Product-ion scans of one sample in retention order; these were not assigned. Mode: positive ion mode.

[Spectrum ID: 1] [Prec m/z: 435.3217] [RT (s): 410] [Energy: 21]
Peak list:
m=435.3248 i=1000, m=177.0325 i=427, m=311.1030 i=393, m=269.7763 i=387, m=217.2713 i=359, m=298.1154 i=343, m=132.9222 i=340

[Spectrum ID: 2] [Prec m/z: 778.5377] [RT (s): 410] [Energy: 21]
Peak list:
m=184.0733 i=1000, m=778.5303 i=957, m=595.4691 i=135, m=719.4626 i=98, m=146.9817 i=82, m=86.0963 i=50, m=725.5509 i=44

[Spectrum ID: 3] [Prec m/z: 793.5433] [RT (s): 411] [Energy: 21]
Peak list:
m=725.5566 i=1000, m=793.5486 i=703, m=666.4826 i=681, m=542.4903 i=390, m=184.0732 i=221, m=604.5373 i=110, m=726.5584 i=87, m=86.0966 i=70
m=667.4908 i=44

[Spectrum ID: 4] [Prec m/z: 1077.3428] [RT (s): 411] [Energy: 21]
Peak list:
m=725.5563 i=1000, m=666.4832 i=464, m=726.5602 i=412, m=542.4908 i=167, m=667.4851 i=153, m=1077.3409 i=127, m=543.4919 i=58

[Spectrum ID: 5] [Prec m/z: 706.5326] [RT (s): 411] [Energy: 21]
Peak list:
m=184.0732 i=1000, m=706.5347 i=337, m=185.0769 i=163, m=186.0776 i=118

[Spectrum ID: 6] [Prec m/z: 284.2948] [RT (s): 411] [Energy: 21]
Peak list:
m=284.2946 i=1000, m=203.0850 i=15

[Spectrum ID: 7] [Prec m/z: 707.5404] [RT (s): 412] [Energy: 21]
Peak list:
m=184.0732 i=1000, m=707.5362 i=683, m=185.0769 i=178, m=186.0776 i=68

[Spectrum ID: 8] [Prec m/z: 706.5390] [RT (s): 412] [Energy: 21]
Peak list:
m=184.0732 i=1000, m=706.5311 i=600, m=185.0769 i=83, m=186.0776 i=58

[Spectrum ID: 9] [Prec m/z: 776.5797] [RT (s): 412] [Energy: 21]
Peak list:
m=184.0733 i=1000, m=776.5887 i=732, m=593.4533 i=122, m=577.5176 i=75, m=725.5573 i=74, m=717.4455 i=62, m=604.5387 i=56, m=591.5319 i=47
m=666.4824 i=43

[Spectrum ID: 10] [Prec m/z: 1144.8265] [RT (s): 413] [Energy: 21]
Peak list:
m=725.5563 i=1000, m=666.4818 i=442, m=726.5609 i=299, m=542.4901 i=198, m=667.4865 i=122, m=543.4938 i=50, m=184.0735 i=49, m=969.5765 i=49
m=752.5270 i=48, m=741.5308 i=47, m=668.4902 i=42

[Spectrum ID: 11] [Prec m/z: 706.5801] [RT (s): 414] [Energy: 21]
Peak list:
m=184.0732 i=1000

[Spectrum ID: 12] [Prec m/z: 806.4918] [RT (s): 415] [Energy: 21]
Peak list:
m=184.0732 i=1000, m=806.4896 i=674, m=719.4589 i=663

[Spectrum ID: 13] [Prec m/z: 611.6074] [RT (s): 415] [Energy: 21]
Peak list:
m=492.4785 i=1000, m=356.0716 i=916, m=355.0698 i=843, m=357.0668 i=765, m=102.1277 i=760, m=563.9674 i=454, m=538.5385 i=411, m=132.8858 i=393
m=287.1927 i=393, m=182.7938 i=374, m=463.4398 i=373, m=74.0387 i=359, m=510.4843 i=346, m=183.8294 i=336

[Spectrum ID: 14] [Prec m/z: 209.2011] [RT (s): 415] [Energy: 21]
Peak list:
m=209.2010 i=1000, m=149.0234 i=51, m=167.0336 i=10, m=135.0806 i=6

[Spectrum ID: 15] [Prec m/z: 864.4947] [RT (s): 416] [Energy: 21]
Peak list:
m=728.5184 i=1000, m=864.4947 i=995, m=669.4447 i=361, m=545.4531 i=279, m=146.9817 i=235, m=523.4714 i=106, m=729.5213 i=61

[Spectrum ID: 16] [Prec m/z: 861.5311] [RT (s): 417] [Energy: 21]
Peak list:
m=725.5566 i=1000, m=861.5347 i=908, m=666.4827 i=677, m=542.4902 i=436, m=283.0190 i=94, m=603.5344 i=58

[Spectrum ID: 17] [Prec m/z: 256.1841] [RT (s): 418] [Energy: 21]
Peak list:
m=256.1841 i=1000, m=194.0093 i=73, m=102.0913 i=11, m=88.0757 i=9, m=125.1074 i=9

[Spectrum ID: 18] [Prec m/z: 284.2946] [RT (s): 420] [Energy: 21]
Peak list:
m=284.2945 i=1000, m=88.0756 i=7

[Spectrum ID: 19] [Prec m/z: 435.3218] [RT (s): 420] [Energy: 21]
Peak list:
m=435.3253 i=1000, m=336.9017 i=42, m=302.7075 i=40, m=89.0804 i=39, m=259.8262 i=35, m=97.0702 i=35

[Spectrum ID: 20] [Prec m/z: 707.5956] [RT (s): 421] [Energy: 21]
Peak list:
m=184.0733 i=1000, m=185.0770 i=148

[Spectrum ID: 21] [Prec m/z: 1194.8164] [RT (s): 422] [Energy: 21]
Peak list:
m=1194.8160 i=1000, m=563.2268 i=321, m=675.3523 i=243, m=731.4147 i=240, m=729.2905 i=215, m=619.2893 i=180, m=785.3533 i=93, m=787.4761 i=92
m=754.5336 i=78, m=203.0856 i=77, m=899.6049 i=72, m=843.5412 i=70, m=841.4140 i=62, m=219.1745 i=53, m=725.5579 i=32, m=146.9816 i=29
m=571.4698 i=25, m=695.4579 i=24, m=184.0730 i=23, m=732.4175 i=16, m=767.3439 i=14, m=676.3525 i=13

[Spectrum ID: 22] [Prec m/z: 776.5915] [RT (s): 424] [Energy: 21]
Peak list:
m=591.5344 i=1000, m=184.0733 i=134, m=592.5372 i=42

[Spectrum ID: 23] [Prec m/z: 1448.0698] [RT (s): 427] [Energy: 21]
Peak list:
m=184.0733 i=1000, m=732.5536 i=903, m=1448.0781 i=263, m=733.5558 i=72, m=754.5342 i=56

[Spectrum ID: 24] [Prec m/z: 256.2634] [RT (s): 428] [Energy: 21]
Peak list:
m=256.2633 i=1000, m=194.0093 i=30

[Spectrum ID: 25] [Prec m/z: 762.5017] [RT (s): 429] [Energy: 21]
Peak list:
m=577.5186 i=1000, m=762.5102 i=852, m=184.0732 i=395, m=621.4847 i=326, m=719.4609 i=133, m=164.0083 i=125, m=185.0771 i=53, m=599.5029 i=48
m=186.0778 i=46, m=120.9660 i=43

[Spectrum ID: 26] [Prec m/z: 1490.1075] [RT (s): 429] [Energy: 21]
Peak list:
m=1490.1130 i=1000, m=184.0731 i=949, m=758.5687 i=182, m=732.5530 i=171

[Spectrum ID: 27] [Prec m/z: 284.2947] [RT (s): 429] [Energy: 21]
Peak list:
m=284.2946 i=1000, m=284.0560 i=7

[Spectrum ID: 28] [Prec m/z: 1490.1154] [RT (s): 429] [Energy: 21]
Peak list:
m=1490.1135 i=1000, m=184.0732 i=873, m=732.5530 i=174, m=758.5688 i=172

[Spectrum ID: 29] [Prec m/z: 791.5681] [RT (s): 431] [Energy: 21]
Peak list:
m=606.5533 i=1000, m=650.5221 i=630, m=605.5499 i=133, m=649.5193 i=41

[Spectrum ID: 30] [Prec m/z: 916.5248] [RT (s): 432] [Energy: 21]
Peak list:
m=780.5510 i=1000, m=916.5253 i=990, m=597.4851 i=398, m=721.4774 i=396, m=146.9817 i=216, m=575.5030 i=102, m=781.5527 i=68

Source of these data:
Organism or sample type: Homo sapiens; human cytomegalovirus
Acquired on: Thermo Orbitrap Exploris 240
Study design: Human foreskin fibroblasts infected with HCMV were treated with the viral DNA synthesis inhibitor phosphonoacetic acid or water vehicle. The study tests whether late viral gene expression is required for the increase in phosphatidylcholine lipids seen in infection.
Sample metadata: material: cultured primary fibroblast cells; method: positive mode, reversed phase C18; treatment: HCMV infection with vehicle (water); time: 72 hours post infection; strain: primary human foreskin fibroblasts (HFF)
Study: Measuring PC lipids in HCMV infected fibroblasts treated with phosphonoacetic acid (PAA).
